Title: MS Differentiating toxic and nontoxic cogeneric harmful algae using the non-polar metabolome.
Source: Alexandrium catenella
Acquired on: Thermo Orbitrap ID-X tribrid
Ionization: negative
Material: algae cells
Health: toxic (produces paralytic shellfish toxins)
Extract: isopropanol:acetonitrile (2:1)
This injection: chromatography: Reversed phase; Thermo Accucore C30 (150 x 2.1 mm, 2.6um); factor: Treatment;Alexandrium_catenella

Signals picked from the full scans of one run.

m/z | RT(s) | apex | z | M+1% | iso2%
702.500 | 305 | 1.3e5 | - | - | -
751.537 | 305 | 1.0e5 | 1 | 74 | -
1072.768 | 305 | 9.7e4 | 1 | 74 | -
408.991 | 305 | 9.1e4 | - | - | -
1005.683 | 306 | 3.3e5 | 1 | 86 | 27
969.524 | 306 | 1.2e5 | - | - | -
315.007 | 306 | 9.1e4 | - | - | -
170.987 | 306 | 9.1e4 | - | - | -
580.494 | 307 | 2.5e5 | 1 | 41 | -
971.666 | 307 | 2.4e5 | 1 | 61 | -
877.566 | 307 | 1.9e5 | - | - | -
250.995 | 307 | 1.2e5 | - | - | -
350.988 | 307 | 9.4e4 | - | - | -
1173.291 | 307 | 4.0e5 | 1 | 104 | 97
662.536 | 307 | 1.9e5 | 1 | 55 | -
730.524 | 307 | 1.2e5 | - | - | -
1186.815 | 308 | 2.1e5 | 1 | 73 | 34
204.989 | 308 | 1.4e5 | - | - | -
972.715 | 308 | 1.0e5 | 1 | 74 | -
451.002 | 308 | 9.4e4 | - | - | -
742.539 | 308 | 9.1e4 | 1 | 43 | -
639.484 | 308 | 5.0e5 | 1 | 44 | -
729.512 | 308 | 2.3e5 | - | - | -
1035.643 | 308 | 2.3e5 | 1 | 80 | -
1045.681 | 308 | 2.1e5 | 1 | 89 | 26
981.524 | 308 | 2.1e5 | 1 | 98 | -
387.026 | 308 | 1.3e5 | - | - | -
449.023 | 308 | 9.6e4 | - | - | -
633.035 | 308 | 9.0e4 | - | - | -
797.499 | 309 | 1.2e5 | 1 | 48 | -
451.039 | 309 | 1.1e5 | - | - | -
799.482 | 309 | 1.0e5 | 1 | 55 | -
247.000 | 309 | 9.7e4 | - | - | -
226.995 | 309 | 1.3e5 | - | - | -
601.029 | 309 | 1.2e5 | - | - | -
180.989 | 309 | 9.3e4 | - | - | -
769.547 | 310 | 5.6e5 | 1 | 51 | 12
299.099 | 310 | 4.0e5 | - | - | -
708.539 | 310 | 1.7e5 | 1 | 45 | -
640.552 | 310 | 1.4e5 | 1 | 56 | -
